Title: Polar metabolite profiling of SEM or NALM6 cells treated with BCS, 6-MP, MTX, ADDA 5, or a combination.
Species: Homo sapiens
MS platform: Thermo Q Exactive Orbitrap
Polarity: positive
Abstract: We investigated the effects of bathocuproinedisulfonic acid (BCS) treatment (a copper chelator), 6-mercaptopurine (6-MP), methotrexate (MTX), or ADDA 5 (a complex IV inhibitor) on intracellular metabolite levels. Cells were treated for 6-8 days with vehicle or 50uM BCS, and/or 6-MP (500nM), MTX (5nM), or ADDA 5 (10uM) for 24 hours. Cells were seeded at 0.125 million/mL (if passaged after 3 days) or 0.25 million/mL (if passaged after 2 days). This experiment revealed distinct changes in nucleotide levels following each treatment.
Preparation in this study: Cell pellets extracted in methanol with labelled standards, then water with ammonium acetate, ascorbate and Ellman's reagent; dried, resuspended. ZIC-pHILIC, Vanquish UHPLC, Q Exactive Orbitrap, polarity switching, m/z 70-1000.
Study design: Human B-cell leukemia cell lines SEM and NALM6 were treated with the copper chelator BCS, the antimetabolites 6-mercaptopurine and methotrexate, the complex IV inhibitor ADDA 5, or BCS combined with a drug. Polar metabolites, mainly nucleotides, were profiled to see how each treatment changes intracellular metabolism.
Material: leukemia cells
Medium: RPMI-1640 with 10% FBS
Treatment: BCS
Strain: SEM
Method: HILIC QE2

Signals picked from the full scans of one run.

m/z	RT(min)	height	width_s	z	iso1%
115.087	2.83	1.0e6	22	-	-
75.055	2.83	4.9e5	43	-	-
99.068	2.83	4.7e5	7	-	-
90.055	2.83	4.3e5	6	-	-
283.092	2.83	3.6e5	22	-	-
98.075	2.83	3.2e5	21	-	-
196.061	2.83	2.7e5	28	-	-
524.097	2.83	2.1e5	55	-	-
141.114	2.83	2.0e5	25	-	-
208.155	2.83	2.0e5	27	-	-
171.076	2.83	1.9e5	25	-	-
207.135	2.83	1.9e5	16	-	-
166.117	2.83	1.8e5	16	-	-
173.082	2.83	1.7e5	13	-	-
160.072	2.83	1.5e5	36	-	-
110.024	2.83	1.5e5	9	-	-
174.088	2.83	1.4e5	37	-	-
111.055	2.85	7.6e5	31	-	-
188.055	2.85	5.8e5	19	-	-
244.190	2.85	5.5e5	13	-	-
130.086	2.85	4.3e5	16	-	-
299.087	2.85	2.6e5	24	-	-
206.066	2.85	2.1e5	34	-	-
213.059	2.85	1.7e5	16	-	-
221.115	2.85	1.5e5	15	-	-
701.557	2.85	1.3e5	10	-	-
96.044	2.88	2.4e5	21	-	-
89.071	2.90	4.5e5	69	-	-
99.068	2.93	4.3e5	12	-	-
157.061	2.93	1.7e5	53	-	-
166.061	2.93	1.6e5	13	-	-
157.072	2.93	1.5e5	9	-	-
256.092	2.95	1.2e6	22	1	13
168.077	2.95	3.1e5	24	-	-
134.081	2.95	2.7e5	18	-	-
190.061	2.95	1.8e5	18	-	-
155.079	2.95	1.7e5	12	-	-
225.098	2.95	1.6e5	18	-	-
305.303	2.98	2.5e5	35	-	-
118.050	2.98	2.5e5	12	-	-
103.050	2.98	1.9e5	25	-	-
212.055	3.00	1.5e6	25	-	-
227.066	3.00	1.5e6	24	1	13
341.043	3.00	6.1e5	19	-	-
355.063	3.00	4.4e5	21	-	-
220.072	3.00	4.3e5	15	-	-
129.075	3.00	3.8e5	12	-	-
80.021	3.00	3.4e5	16	-	-
278.113	3.00	2.5e5	36	-	-
157.035	3.00	2.5e5	10	-	-
355.005	3.00	2.3e5	31	-	-
278.075	3.00	1.7e5	18	-	-
420.318	3.00	1.7e5	46	-	-
248.078	3.00	1.5e5	12	-	-
167.101	3.03	3.6e5	46	-	-
269.077	3.03	2.9e5	30	-	-
135.080	3.03	2.3e5	47	-	-
181.991	3.03	1.6e5	6	-	-
72.044	3.03	1.4e5	28	-	-
200.055	3.05	4.1e5	18	-	-
307.038	3.05	1.8e5	16	-	-
306.263	3.05	1.6e5	59	-	-
120.048	3.08	3.3e5	12	-	-
417.020	3.10	1.1e6	28	-	-
323.033	3.10	3.1e5	18	-	-
212.103	3.10	2.2e5	38	-	-
232.119	3.10	2.2e5	38	-	-
180.113	3.10	2.2e5	34	-	-
124.040	3.10	2.1e5	85	-	-
363.025	3.10	2.1e5	9	-	-
130.159	3.10	1.8e5	53	-	-
104.090	3.10	1.8e5	75	-	-
235.130	3.10	1.5e5	13	-	-
128.071	3.10	1.3e5	13	-	-
86.073	3.13	2.7e5	16	-	-
194.045	3.13	2.2e5	18	-	-
136.063	3.13	2.0e5	12	-	-
142.123	3.13	1.8e5	22	-	-
253.082	3.13	1.8e5	54	-	-
246.170	3.13	1.7e5	16	-	-
170.118	3.15	4.3e5	18	-	-
396.085	3.17	1.0e6	21	1	16
304.299	3.17	9.4e5	35	-	-
271.092	3.17	6.4e5	27	-	-
114.055	3.17	3.5e5	37	-	-
132.066	3.17	3.5e5	16	-	-
297.108	3.17	2.8e5	50	-	-
154.990	3.17	2.4e5	43	-	-
418.024	3.17	2.3e5	30	-	-
207.124	3.17	2.2e5	13	-	-
198.087	3.17	1.8e5	50	-	-
268.129	3.17	1.7e5	31	-	-
116.071	3.17	1.6e5	46	-	-
335.085	3.17	1.6e5	9	-	-
216.087	3.17	1.6e5	21	-	-
205.120	3.17	1.6e5	29	-	-
162.103	3.17	1.4e5	12	-	-
152.082	3.20	9.1e5	12	-	-
158.092	3.20	8.8e5	44	-	-
170.092	3.20	8.6e5	12	-	-
99.092	3.20	8.5e5	12	-	-
117.066	3.20	8.4e5	13	-	-
141.066	3.20	8.1e5	30	-	-
86.084	3.20	7.8e5	12	-	-
141.077	3.20	7.1e5	13	-	-
123.067	3.20	7.0e5	12	-	-
142.061	3.20	6.8e5	44	-	-
193.108	3.20	6.7e5	12	-	-
144.077	3.20	6.1e5	43	-	-
131.082	3.20	5.6e5	12	-	-
195.088	3.20	5.4e5	10	-	-
116.082	3.20	5.4e5	13	-	-
168.113	3.20	5.1e5	6	-	-
129.066	3.20	5.1e5	10	-	-
182.093	3.20	4.8e5	12	-	-
172.072	3.20	4.5e5	62	-	-
191.093	3.20	4.4e5	6	-	-
156.066	3.20	4.3e5	35	-	-
100.051	3.20	4.2e5	13	-	-
150.066	3.20	3.7e5	12	-	-
213.098	3.20	3.7e5	13	-	-
171.088	3.20	3.6e5	12	-	-
169.072	3.20	3.5e5	9	-	-
209.103	3.20	3.4e5	19	-	-
184.108	3.20	3.4e5	13	-	-
218.103	3.20	3.3e5	13	-	-
145.097	3.20	3.2e5	21	-	-
210.099	3.20	3.2e5	12	-	-
139.062	3.20	3.2e5	49	-	-
211.119	3.20	3.2e5	21	-	-
180.077	3.20	3.2e5	33	-	-
127.050	3.20	3.1e5	10	-	-
205.108	3.20	3.1e5	7	-	-
154.061	3.20	3.0e5	13	-	-
199.083	3.20	2.9e5	9	-	-
172.108	3.20	2.8e5	50	-	-
181.072	3.20	2.8e5	24	-	-
222.098	3.20	2.8e5	13	-	-
130.061	3.20	2.7e5	57	-	-
143.101	3.20	2.4e5	50	-	-
196.108	3.20	2.4e5	41	-	-
157.097	3.20	2.3e5	9	-	-
227.114	3.20	2.2e5	18	-	-
225.098	3.20	2.1e5	9	-	-
252.109	3.20	2.1e5	16	-	-
211.083	3.20	2.0e5	18	-	-
212.114	3.20	1.9e5	7	-	-
257.113	3.20	1.8e5	46	-	-
133.061	3.20	1.8e5	35	-	-
162.090	3.20	1.8e5	49	-	-
146.092	3.20	1.8e5	43	-	-
250.093	3.20	1.7e5	10	-	-
163.061	3.20	1.7e5	12	-	-
168.011	3.20	1.6e5	18	-	-
216.124	3.20	1.5e5	15	-	-
70.065	3.20	1.4e5	9	-	-
76.039	3.22	1.4e6	6	-	-
115.050	3.22	1.4e6	6	-	-
139.074	3.22	1.4e6	6	-	-
124.082	3.22	1.3e6	19	-	-
98.048	3.22	8.3e5	6	-	-
99.068	3.22	5.1e5	12	-	-
547.059	3.22	3.9e5	35	-	-
98.074	3.22	3.8e5	15	-	-
179.027	3.22	3.1e5	24	-	-
151.062	3.22	2.0e5	101	-	-
193.043	3.22	2.0e5	10	-	-
172.141	3.22	1.8e5	38	-	-
245.114	3.22	1.7e5	21	-	-
340.113	3.30	8.3e5	28	-	-
232.081	3.30	7.2e5	32	-	-
126.055	3.30	6.0e5	21	-	-
100.112	3.30	4.8e5	79	-	-
120.066	3.30	4.2e5	21	-	-
270.103	3.30	1.7e5	57	-	-
172.060	3.30	1.7e5	10	-	-
445.108	3.32	7.2e5	44	-	-
280.136	3.32	5.5e5	73	-	-
311.073	3.32	5.2e5	15	-	-
159.076	3.32	3.5e5	53	-	-
266.113	3.32	2.6e5	22	-	-
327.118	3.32	2.2e5	35	-	-
147.076	3.32	2.0e5	22	-	-
101.107	3.32	2.0e5	41	-	-
137.090	3.32	1.9e5	58	-	-
498.879	3.32	1.9e5	22	-	-
303.070	3.32	1.8e5	18	-	-
187.071	3.32	1.8e5	34	-	-
152.034	3.32	1.8e5	189	-	-
834.598	3.32	1.5e5	12	-	-
470.032	3.32	1.5e5	25	-	-
338.341	3.32	1.4e5	22	-	-
140.071	3.32	1.4e5	12	-	-
73.076	3.35	6.2e5	7	-	-
102.066	3.35	5.3e5	43	-	-
185.103	3.35	3.0e5	62	-	-
380.167	3.35	1.6e5	54	-	-
211.083	3.35	1.6e5	25	-	-
205.108	3.35	1.5e5	29	-	-
139.087	3.37	1.1e6	16	-	-
200.093	3.37	2.0e5	82	-	-
163.133	3.37	1.9e5	119	-	-
182.104	3.37	1.8e5	61	-	-
548.010	3.37	1.8e5	25	-	-
173.082	3.37	1.3e5	12	-	-
289.091	3.42	1.3e6	18	1	14
185.084	3.42	4.2e5	20	-	-
343.130	3.42	3.4e5	10	-	-
316.066	3.42	2.4e5	48	-	-
211.088	3.42	2.0e5	16	-	-
377.165	3.42	1.8e5	70	-	-
461.358	3.42	1.8e5	9	-	-
446.112	3.42	1.5e5	25	-	-
207.074	3.44	7.1e5	16	-	-
185.089	3.44	6.3e5	19	-	-
185.083	3.44	3.9e5	13	-	-
98.068	3.44	2.9e5	19	-	-
311.087	3.44	2.1e5	29	-	-
121.076	3.47	9.0e5	15	-	-
478.953	3.47	8.5e5	49	-	-
373.123	3.47	6.4e5	32	-	-
171.113	3.47	5.9e5	104	-	-
329.097	3.47	3.8e5	18	-	-
910.848	3.47	3.7e5	15	-	-
186.089	3.47	3.6e5	19	-	-
153.066	3.47	3.6e5	58	-	-
119.060	3.47	2.9e5	19	-	-
157.170	3.47	2.4e5	44	-	-
169.061	3.47	2.4e5	23	-	-
136.112	3.47	2.3e5	90	-	-
200.103	3.47	2.2e5	16	-	-
905.892	3.47	1.9e5	31	-	-
184.060	3.47	1.7e5	44	-	-
459.993	3.47	1.6e5	22	-	-
912.846	3.47	1.6e5	12	-	-
719.576	3.47	1.6e5	13	-	-
128.071	3.47	1.5e5	16	-	-
774.634	3.47	1.5e5	10	-	-
288.071	3.49	1.3e6	15	-	-
878.876	3.49	9.6e5	7	1	27
306.081	3.49	9.2e5	19	-	-
466.907	3.49	8.1e5	26	-	-
482.905	3.49	6.6e5	21	-	-
120.068	3.49	5.8e5	10	-	-
142.050	3.49	4.7e5	23	-	-
214.071	3.49	4.5e5	77	-	-
193.078	3.49	4.2e5	15	-	-
144.066	3.49	3.2e5	28	-	-
134.060	3.49	2.4e5	18	-	-
269.113	3.49	1.9e5	34	-	-
289.065	3.49	1.7e5	12	-	-
152.071	3.52	7.1e5	13	-	-
382.070	3.52	2.1e5	35	-	-
150.128	3.52	1.9e5	127	-	-
203.104	3.52	1.4e5	35	-	-
124.101	3.54	3.1e5	9	-	-
124.072	3.54	2.4e5	32	-	-
206.066	3.54	2.1e5	22	-	-
233.157	3.54	2.1e5	23	-	-
98.060	3.54	1.3e5	35	-	-
100.039	3.57	3.2e5	32	-	-
279.058	3.59	4.8e5	34	-	-
147.092	3.59	2.1e5	104	-	-
179.027	3.59	1.9e5	6	-	-
270.097	3.59	1.6e5	13	-	-
114.068	3.61	4.1e5	13	-	-
323.104	3.61	1.7e5	10	-	-
102.091	3.61	1.5e5	114	-	-
131.034	3.64	8.5e5	15	-	-
269.046	3.64	3.8e5	12	-	-
165.066	3.66	3.9e5	31	-	-
150.055	3.66	2.4e5	31	-	-
135.080	3.66	2.2e5	53	-	-
359.108	3.69	7.7e5	25	-	-
186.076	3.69	6.4e5	20	-	-
113.075	3.69	3.8e5	13	-	-
127.087	3.71	1.0e6	23	-	-
260.113	3.71	3.7e5	19	-	-
115.039	3.71	2.3e5	19	-	-
211.071	3.71	2.2e5	70	-	-
706.536	3.71	1.6e5	15	-	-
127.098	3.74	2.6e5	84	-	-
179.112	3.74	1.4e5	55	-	-
195.077	3.76	1.3e6	65	-	-
168.066	3.76	1.1e6	17	-	-
873.921	3.76	1.0e6	26	1	52
171.076	3.76	1.0e6	29	-	-
243.097	3.76	8.7e5	63	-	-
174.076	3.76	6.8e5	23	-	-
846.903	3.76	4.2e5	13	1	33
663.453	3.76	2.5e5	19	-	-
262.092	3.76	2.1e5	58	-	-
360.111	3.76	2.0e5	19	-	-
257.090	3.76	2.0e5	13	-	-
235.007	3.76	1.9e5	16	-	-
199.027	3.76	1.8e5	23	-	-
442.912	3.76	1.6e5	32	-	-
753.560	3.76	1.5e5	12	-	-
446.003	3.78	3.6e5	46	-	-
144.085	3.78	2.1e5	17	-	-
744.552	3.78	1.5e5	17	-	-
116.071	3.78	1.5e5	57	-	-
124.064	3.78	1.4e5	17	-	-
98.068	3.81	3.5e5	26	-	-
124.098	3.81	2.3e5	19	-	-
85.073	3.81	2.0e5	9	-	-
82.065	3.81	1.3e5	7	-	-
420.318	3.81	1.3e5	20	-	-
335.106	3.83	1.5e6	38	1	17
448.976	3.83	1.4e6	61	-	-
479.945	3.83	8.4e5	49	-	-
446.010	3.83	4.6e5	61	-	-
246.061	3.83	2.7e5	36	-	-
784.582	3.83	1.9e5	19	-	-
814.629	3.83	1.9e5	9	-	-
446.019	3.83	1.5e5	12	-	-
162.076	3.86	4.6e5	19	-	-
342.027	3.86	4.5e5	22	-	-
474.009	3.86	3.2e5	10	-	-
306.006	3.86	3.1e5	19	-	-
341.036	3.86	2.5e5	25	-	-
136.051	3.88	2.9e5	16	-	-
80.049	3.88	2.3e5	14	-	-
97.040	3.88	2.0e5	35	-	-
233.114	3.88	2.0e5	36	-	-
169.145	3.88	1.3e5	20	-	-
101.035	3.90	1.6e6	7	-	-
115.050	3.90	1.3e6	7	-	-
112.051	3.90	1.3e6	9	-	-
107.060	3.90	1.3e6	6	-	-
76.039	3.90	1.3e6	9	-	-
82.053	3.90	1.3e6	9	-	-
139.074	3.90	1.2e6	13	-	-
99.068	3.90	6.0e5	9	-	-
324.017	3.90	5.9e5	22	-	-
97.063	3.90	5.7e5	13	-	-
72.068	3.90	5.6e5	9	-	-
96.056	3.90	5.6e5	13	-	-
96.068	3.90	5.4e5	9	-	-
121.064	3.90	4.8e5	12	-	-
111.079	3.90	3.3e5	10	-	-
513.020	3.90	3.2e5	26	-	-
105.045	3.90	2.0e5	17	-	-
109.063	3.90	1.9e5	10	-	-
162.090	3.90	1.8e5	29	-	-
159.066	3.90	1.4e5	17	-	-
167.112	3.90	1.3e5	12	-	-
119.086	3.93	5.7e5	119	-	-
144.113	3.93	1.9e5	36	-	-
124.083	3.95	1.5e6	12	-	-
230.066	3.95	4.5e5	20	-	-
224.114	3.95	2.9e5	22	-	-
171.088	3.95	2.3e5	71	-	-
141.114	3.95	2.1e5	20	-	-
211.119	3.95	2.1e5	10	-	-
199.083	3.95	1.9e5	10	-	-
210.099	3.95	1.7e5	26	-	-
205.109	3.95	1.7e5	19	-	-
238.130	3.95	1.6e5	12	-	-
174.088	3.95	1.5e5	7	-	-
160.072	3.95	1.4e5	16	-	-
196.060	3.98	3.3e5	35	-	-
260.076	3.98	1.7e5	73	-	-
200.103	3.98	1.3e5	12	-	-
359.054	4.00	2.9e5	19	-	-
460.203	4.00	2.5e5	46	-	-
270.097	4.00	1.6e5	25	-	-
161.096	4.00	1.5e5	20	-	-
297.108	4.00	1.4e5	29	-	-
151.087	4.03	7.2e5	49	-	-
139.050	4.03	6.1e5	41	-	-
154.050	4.03	4.5e5	30	-	-
252.108	4.03	4.2e5	23	-	-
412.936	4.03	2.9e5	23	-	-
255.098	4.03	2.8e5	41	-	-
150.113	4.03	2.4e5	17	-	-
398.977	4.03	1.9e5	13	-	-
207.124	4.03	1.4e5	9	-	-
234.098	4.05	2.8e5	16	-	-
72.044	4.05	1.6e5	49	-	-
232.119	4.05	1.5e5	7	-	-
150.074	4.05	1.3e5	29	-	-
100.063	4.07	1.5e6	9	-	-
97.063	4.07	6.0e5	7	-	-
135.080	4.07	1.8e5	39	-	-
207.088	4.07	1.5e5	30	-	-
166.061	4.07	1.4e5	20	-	-
71.060	4.07	1.4e5	9	-	-
225.098	4.07	1.3e5	13	-	-
98.048	4.10	7.6e5	9	-	-
99.068	4.10	4.3e5	6	-	-
272.999	4.10	3.3e5	33	-	-
109.063	4.10	2.0e5	12	-	-
163.112	4.10	1.4e5	12	-	-
179.027	4.12	1.9e5	27	-	-
173.056	4.12	1.5e5	22	-	-
104.071	4.15	9.7e5	13	-	-
380.168	4.15	1.9e5	32	-	-
157.097	4.17	4.9e5	32	-	-
449.968	4.17	3.7e5	67	-	-
